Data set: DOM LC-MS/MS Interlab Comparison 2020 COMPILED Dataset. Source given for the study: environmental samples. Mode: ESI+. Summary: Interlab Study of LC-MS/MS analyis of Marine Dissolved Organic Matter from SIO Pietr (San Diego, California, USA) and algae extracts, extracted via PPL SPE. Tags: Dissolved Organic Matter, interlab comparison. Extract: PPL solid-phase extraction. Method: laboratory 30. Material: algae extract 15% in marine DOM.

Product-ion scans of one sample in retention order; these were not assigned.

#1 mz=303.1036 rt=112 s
Mass: 303.1033 285.1450 180.1013 243.1335 285.1213 152.0698 70.0649 84.0440 285.0873 72.0804 73.9550 124.0749 128.0699 271.1278 163.0755 253.1169 125.0594 112.0751 60.0444 86.0959 203.1088 111.0434
Abundance: 1.00 0.01 0.01 0.01 0.01 0.01 0.01 0.01 0.01 0.01 0.01 0.01 0.01 0.01 0.01 0.01 0.01 0.01 0.01 0.01 0.01 0.01

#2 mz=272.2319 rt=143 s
Mass: 227.1742 209.1638 96.0819 114.0924
Abundance: 1.00 0.14 0.04 0.04

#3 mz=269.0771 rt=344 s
Mass: 133.1006 191.1057 237.1100 209.0804 177.0899 175.1107 119.0848 209.1149 269.0747 195.1004 135.0798 177.0538 149.0954 163.0743 219.1004 131.0847 105.0694 191.0696 147.1161 163.1106 167.1172 251.1243
Abundance: 1.00 0.99 0.82 0.77 0.77 0.76 0.72 0.71 0.69 0.68 0.66 0.63 0.60 0.57 0.56 0.56 0.54 0.50 0.49 0.48 0.48 0.45

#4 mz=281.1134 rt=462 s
Mass: 221.1150 249.1469 263.1627 249.1105 189.0900 203.1055 133.1005 245.1521 203.1419 107.0849 149.1317 119.0850 221.1504 161.0952 281.1123 231.1365 207.0998 175.1107 147.1161 109.1006 113.0590 121.1004
Abundance: 1.00 0.87 0.80 0.72 0.71 0.63 0.61 0.61 0.60 0.59 0.57 0.55 0.53 0.52 0.51 0.49 0.49 0.49 0.49 0.41 0.40 0.38

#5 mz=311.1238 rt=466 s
Mass: 311.1212 219.1007 191.1057 173.0949 279.1218 233.1517 233.1159 95.0849 261.1465 201.1266 149.0947 247.1310 201.0903 135.0798 219.1364 251.1233 107.0848 177.0907 129.0540 121.1006 145.1005 205.1212
Abundance: 1.00 0.72 0.59 0.58 0.53 0.52 0.49 0.49 0.48 0.48 0.46 0.44 0.42 0.42 0.42 0.42 0.42 0.42 0.41 0.41 0.39 0.38

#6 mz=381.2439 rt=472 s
Mass: 381.2442 93.0693 81.0695 177.1265 95.0850 121.1005 107.0849 119.0849 133.1004 105.0694 121.0642 147.0797 79.0538 109.0643 109.1006 131.0849 229.1208 67.0540 205.1573 289.1413 123.0799 303.1573
Abundance: 1.00 0.14 0.14 0.11 0.11 0.10 0.09 0.08 0.08 0.08 0.08 0.07 0.07 0.07 0.07 0.06 0.06 0.06 0.06 0.06 0.06 0.05

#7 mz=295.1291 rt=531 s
Mass: 277.1786 95.0850 235.1680 263.1631 203.1057 121.1005 81.0695 109.1005 107.0849 133.1002 250.2148 149.0226 119.0846 93.0695 147.1162 175.1108 217.1574 245.1526 161.0950 263.1264 137.0592 235.1293
Abundance: 1.00 0.88 0.87 0.68 0.58 0.58 0.54 0.54 0.52 0.47 0.45 0.45 0.44 0.44 0.44 0.43 0.43 0.42 0.42 0.41 0.40 0.40

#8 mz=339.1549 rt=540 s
Mass: 339.1507 289.1782 81.0695 95.0850 109.1006 275.1630 121.1004 107.0847 93.0692 307.1890 123.0797 135.1162 119.0849 133.1002 83.0851 147.1159 115.0384 261.1839 145.1000 111.0435 57.0699 149.0955
Abundance: 1.00 0.33 0.31 0.29 0.27 0.26 0.24 0.22 0.22 0.21 0.19 0.19 0.18 0.18 0.17 0.17 0.17 0.17 0.16 0.16 0.16 0.16

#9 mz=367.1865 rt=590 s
Mass: 367.1893 303.1941 95.0850 109.1007 285.1832 81.0695 121.1004 335.2198 107.0850 317.2463 69.0696 133.1004 93.0693 137.0953 257.1886 123.0798 317.2095 123.1161 119.0849 159.1162 67.0539 145.1004
Abundance: 1.00 0.67 0.62 0.58 0.46 0.46 0.42 0.42 0.39 0.39 0.38 0.38 0.36 0.36 0.35 0.33 0.30 0.30 0.29 0.29 0.28 0.28
